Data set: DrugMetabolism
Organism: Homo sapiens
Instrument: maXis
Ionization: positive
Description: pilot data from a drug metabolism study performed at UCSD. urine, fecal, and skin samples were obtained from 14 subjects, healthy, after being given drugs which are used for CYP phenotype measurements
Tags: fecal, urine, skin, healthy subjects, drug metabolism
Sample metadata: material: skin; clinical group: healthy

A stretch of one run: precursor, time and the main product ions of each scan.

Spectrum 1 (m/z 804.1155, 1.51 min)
mz,intensity
143.1035,2
147.0563,2
180.0631,2
183.0984,100
184.0979,12
184.9505,3
185.1036,2
311.0704,2
391.8191,3
422.0683,3
471.1332,3
475.9931,2
480.2472,2
528.0013,2
544.5192,3
565.9279,2
572.3943,2
584.9142,2
615.9049,3
623.8840,2
639.5893,3
644.0109,12
645.0065,7
651.4412,2
661.1105,3
670.5285,3
678.7942,3
684.7380,3

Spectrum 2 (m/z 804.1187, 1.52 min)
mz,intensity
181.0821,4
182.9105,2
183.0988,100
184.0992,10
186.0809,3
237.0154,4
337.0346,2
337.1057,3
356.9811,2
362.0215,2
424.8875,3
446.9462,4
501.0461,2
502.7380,2
531.5394,3
533.0151,3
544.9865,3
565.5610,2
577.3306,3
589.5252,2
622.0112,3
623.0439,6
631.1019,2
635.0338,3
644.0042,12
644.9446,3
655.9780,2
736.8884,2

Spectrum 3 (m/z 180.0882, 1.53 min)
mz,intensity
102.9689,6
105.0272,7
115.0030,6
118.0464,14
125.0927,9
129.9695,5
145.9721,5
150.0579,7
157.9273,5
157.9655,9
159.9660,6
161.8075,11
162.0502,6
162.0823,7
166.0551,7
171.0817,100
171.1954,5
180.0892,81

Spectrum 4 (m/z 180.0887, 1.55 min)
mz,intensity
91.0493,7
125.0930,5
129.0194,8
131.0392,8
138.0298,7
139.9621,5
143.0992,13
157.9709,5
161.0599,7
162.0741,12
162.9864,10
168.0506,9
168.0863,6
171.0856,100
172.0848,9
180.0884,85

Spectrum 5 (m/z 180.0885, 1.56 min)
mz,intensity
109.0978,7
111.0458,8
117.0477,7
125.0935,21
129.0400,9
133.0192,7
135.0526,8
139.9633,5
157.9677,14
159.0303,30
161.0369,11
161.0593,6
163.0717,7
164.9837,8
170.0756,8
171.0843,100
175.9849,6
180.0916,69

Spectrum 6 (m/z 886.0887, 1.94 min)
mz,intensity
187.0448,5
198.1302,7
262.0575,12
265.0646,100
265.1517,6
266.0699,20
452.0327,5
480.5326,7
507.0594,5
519.5750,9
527.9925,7
533.0909,5
547.9741,6
572.5629,5
593.1515,6
610.0132,7
611.9997,5
644.0086,65
645.0143,8
649.9526,5
651.6497,6
656.7501,7
713.1921,7
720.0211,6
726.3151,5
731.1023,5
756.3585,7
757.1110,7

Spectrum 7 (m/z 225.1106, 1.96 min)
mz,intensity
99.0777,5
105.0407,4
113.9601,4
129.9954,4
136.9234,4
141.9560,11
143.9722,4
145.0876,7
155.1040,5
160.9728,5
161.1076,7
172.0282,5
177.9580,7
177.9741,8
178.0558,7
179.0017,4
183.9208,3
185.9850,4
191.1430,4
194.0417,5
200.9856,4
207.0908,4
214.8298,3
220.9860,4
223.0883,7
225.1083,100

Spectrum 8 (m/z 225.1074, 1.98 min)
mz,intensity
121.0591,8
136.9022,6
140.9857,6
159.9689,5
177.0268,11
183.0145,5
212.1517,9
225.1077,100

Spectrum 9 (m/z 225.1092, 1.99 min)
mz,intensity
105.0376,6
106.0325,5
128.8878,5
128.9422,6
132.9604,3
136.1165,5
147.0772,4
153.0950,7
182.9496,12
183.9522,5
195.0288,5
199.9760,4
202.9635,4
207.0997,3
207.1424,7
225.1091,100

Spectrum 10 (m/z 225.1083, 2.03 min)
mz,intensity
123.0712,6
123.1135,7
134.9694,5
145.9359,6
148.1074,5
151.1096,6
182.9529,13
183.0022,8
188.0517,8
190.9306,6
200.9659,6
201.9808,5
217.1115,9
225.1104,100

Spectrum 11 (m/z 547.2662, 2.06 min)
mz,intensity
156.0774,5
185.0100,7
200.9930,5
221.0890,7
233.0808,13
233.1276,5
244.0736,7
255.9332,5
256.0872,6
256.8783,8
274.9322,7
281.1371,5
312.0569,5
320.1215,7
337.1033,100
338.1048,20
339.1090,6
349.0353,5
361.0973,5
378.9576,7
379.0148,5
396.8954,6
446.0738,5
460.5330,8
467.0794,5
474.2271,5
511.5908,8
547.2734,19

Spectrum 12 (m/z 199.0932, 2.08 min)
mz,intensity
99.0373,6
153.0478,9
153.0908,8
156.9569,10
156.9785,6
158.0023,7
158.9763,5
163.1155,6
164.1045,6
170.0537,8
174.9704,10
176.0059,8
177.0363,10
181.0846,6
184.0705,10
187.0805,6
188.0478,7
199.0951,100

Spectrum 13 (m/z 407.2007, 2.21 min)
mz,intensity
125.0554,3
131.0537,2
151.0320,2
154.9389,2
180.0634,3
181.0427,3
191.0595,3
193.0931,2
195.0649,2
197.0843,3
213.0768,3
238.1096,2
247.0530,3
250.1062,2
271.0516,4
273.0854,2
275.0128,3
280.8572,2
307.0536,3
346.0677,3
347.1685,100
348.1201,3
348.1721,12
354.0220,2
373.1324,2
378.1901,4
387.1127,3
405.1115,13

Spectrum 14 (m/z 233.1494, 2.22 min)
mz,intensity
84.9563,14
105.0304,30
133.0609,11
153.1055,10
173.1379,7
177.0162,7
181.0364,7
199.0943,12
207.9684,7
209.0657,13
214.0831,9
219.0331,12
233.1501,100

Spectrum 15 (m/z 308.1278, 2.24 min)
mz,intensity
159.0917,4
167.0685,4
168.1310,5
191.0760,6
196.0934,4
197.0614,9
197.1243,4
199.0345,4
203.0856,4
203.1115,6
209.0480,4
215.0684,22
216.0714,4
219.0999,4
247.0384,4
255.0494,7
258.8647,6
264.1079,6
267.0823,4
274.0814,4
285.0162,4
288.1818,4
290.8893,4
291.1181,8
305.6975,4
306.1313,30
306.1669,6
308.1288,100

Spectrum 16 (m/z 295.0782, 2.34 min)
mz,intensity
79.0056,4
99.0413,5
127.0885,4
155.0296,6
159.0831,5
167.0604,5
180.0109,4
189.0401,6
213.0827,6
217.1670,5
219.0128,3
225.0374,5
251.2391,5
252.0878,4
253.0244,3
253.0496,5
259.9933,4
260.1962,4
263.1511,5
272.8994,4
293.1458,4
293.1993,5
295.0792,100

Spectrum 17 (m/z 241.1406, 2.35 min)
mz,intensity
111.0688,6
113.0667,7
125.0958,5
126.0406,4
126.0573,7
131.0852,6
137.0379,7
142.0902,5
142.9600,6
147.0656,10
149.1128,6
154.9855,6
165.0743,6
167.0624,5
172.0255,10
175.0309,5
179.0492,10
180.0084,6
184.0723,11
188.0105,6
199.0200,7
203.0630,9
205.1184,7
210.0687,8
241.1404,100

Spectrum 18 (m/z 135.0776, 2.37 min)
mz,intensity
79.0495,6
107.0446,42
107.1229,4
122.0338,3
123.0323,3
125.0009,3
133.0011,5
135.0770,100

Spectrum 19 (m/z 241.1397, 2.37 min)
mz,intensity
94.0544,6
126.0513,8
131.9763,7
135.0781,7
154.0654,8
160.0769,9
163.1073,9
166.0849,6
179.1011,7
183.1002,11
196.0906,6
196.1656,6
197.1212,24
204.1065,8
212.9893,7
216.9135,6
223.1021,22
223.1329,8
224.0983,9
225.1504,9
227.0273,6
231.0321,5
232.9043,9
239.0940,6
241.1394,100

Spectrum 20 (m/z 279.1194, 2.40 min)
mz,intensity
97.0942,10
105.0426,8
110.0944,11
125.0919,19
139.0486,9
151.1097,7
161.1317,8
164.1169,6
174.0704,7
187.0985,7
191.0803,7
198.0634,7
203.9986,10
212.0580,11
221.1128,9
223.0604,8
229.0608,9
231.9421,10
236.0934,8
238.0990,9
242.0744,11
243.1140,10
246.0385,12
257.0514,10
260.1291,8
262.1076,8
265.0841,9
279.1223,100

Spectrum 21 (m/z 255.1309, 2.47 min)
mz,intensity
99.0757,8
105.0273,3
111.0754,4
139.0719,6
149.0925,5
151.0581,6
151.1088,5
154.1204,5
163.0403,5
177.0341,3
177.1238,7
178.0929,4
186.0559,5
190.1464,4
195.0975,100
196.1010,12
202.8651,4
205.0968,3
211.9711,5
212.0792,6
216.0724,3
236.1211,4
253.1439,7
255.1292,13

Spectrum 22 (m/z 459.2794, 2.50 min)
mz,intensity
87.0382,7
89.0545,44
99.0371,5
131.0663,9
133.0841,100
135.0956,5
147.0373,5
177.0761,5
177.1085,33
178.1138,6
201.0866,5
201.1686,5
221.1345,17
239.1458,7
242.9878,6
248.0632,6
249.1051,18
265.1604,9
266.1777,6
281.0797,5
307.0774,6
333.1307,7
349.0736,5
354.1646,5
421.1554,8
437.5056,6
457.0514,5
459.2835,92

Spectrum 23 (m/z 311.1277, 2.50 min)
mz,intensity
83.0443,31
136.0704,12
155.1031,10
158.0794,11
180.9102,11
182.1308,13
183.0790,11
184.0831,15
189.0738,10
195.0728,10
204.9520,11
211.0408,11
213.0548,19
215.0701,34
216.0763,12
247.0768,15
251.0777,13
251.1389,17
267.0998,79
271.0768,12
281.1200,14
293.1208,100
293.1970,10
294.1229,23
295.1429,21
309.1272,24
309.1685,20
311.1313,91

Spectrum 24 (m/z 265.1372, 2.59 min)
mz,intensity
83.0447,34
95.0474,20
101.0677,27
139.0717,18
141.0191,29
155.1064,20
161.0681,25
165.0147,19
178.0420,18
187.1486,18
194.1241,19
197.0083,21
203.1072,27
207.0970,100
209.0838,19
217.0903,21
223.1723,20
225.0346,21
234.0717,22
239.0724,36
240.9897,18
241.0561,34
241.0795,26
245.0842,28
248.9863,29
249.1437,28
254.0759,29
263.1473,29

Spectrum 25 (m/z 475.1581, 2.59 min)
mz,intensity
137.0511,9
166.0263,7
177.0575,8
179.1409,7
207.1010,7
221.0721,8
231.0609,8
233.0667,9
233.0800,10
249.1086,7
263.0577,7
265.1395,11
267.1225,9
267.1601,7
269.0812,7
279.1528,13
281.1242,8
297.0549,7
329.0990,7
337.1391,9
368.1145,9
386.2129,8
395.1641,8
398.1343,11
422.1747,7
429.2038,8
473.1808,100
475.1613,97

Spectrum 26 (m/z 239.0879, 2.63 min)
mz,intensity
86.0881,8
105.0293,8
109.1000,9
120.0754,87
131.0376,7
132.0574,10
149.0095,10
152.0791,8
154.0595,7
163.0696,35
164.0618,7
165.0549,8
166.0244,9
166.0850,35
170.0559,10
170.9099,7
170.9535,8
187.0702,7
192.1011,100
193.1023,15
206.9922,9
209.0898,8
219.1074,7
221.1286,8
227.0363,14
231.0386,8
237.0640,10
239.0872,38

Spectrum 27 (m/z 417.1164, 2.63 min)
mz,intensity
83.0436,6
91.0489,8
135.0763,6
145.0624,9
167.0673,10
168.0939,7
187.0748,7
207.1519,9
218.0938,8
239.1003,9
247.1021,8
249.1072,17
264.0794,11
291.0987,10
308.1064,7
308.1447,9
323.1331,9
337.1010,7
353.1077,9
363.0744,6
369.1376,7
370.0602,8
381.1089,7
387.6676,7
391.0969,7
401.1590,13
415.2099,16
417.1143,100

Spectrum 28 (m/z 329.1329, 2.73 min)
mz,intensity
178.0696,4
189.0590,4
191.0830,7
199.0730,15
211.0742,15
219.0776,10
223.0758,7
225.0898,5
231.0769,6
237.0898,73
238.0926,10
241.0851,19
242.0898,7
247.0811,7
247.1101,5
249.0894,13
251.1072,10
265.1181,9
275.1062,19
276.1108,10
283.1313,4
293.1164,24
294.1206,5
301.1337,7
311.1280,100
312.1319,17
313.1356,5
329.1295,9

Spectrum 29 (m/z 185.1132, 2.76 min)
mz,intensity
83.0320,7
105.0614,5
107.0431,11
114.9550,7
127.0862,7
133.0141,11
137.0509,8
138.0606,9
151.0674,10
153.9548,7
160.9146,5
161.0732,11
163.1110,6
163.9373,10
173.0661,22
174.0684,11
181.1214,8
185.1128,100

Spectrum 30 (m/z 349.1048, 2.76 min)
mz,intensity
81.0276,6
182.0689,9
192.1326,6
201.0442,16
205.0737,10
209.1081,8
225.0919,7
225.1240,8
233.0761,7
235.0435,7
235.0962,7
242.0912,9
249.0735,10
269.0475,7
283.0600,8
286.1965,18
289.1167,10
296.0991,7
302.1874,7
304.1861,7
304.2117,13
311.0499,7
316.9219,10
317.6668,10
323.0554,7
327.0600,9
347.1017,23
349.1013,100
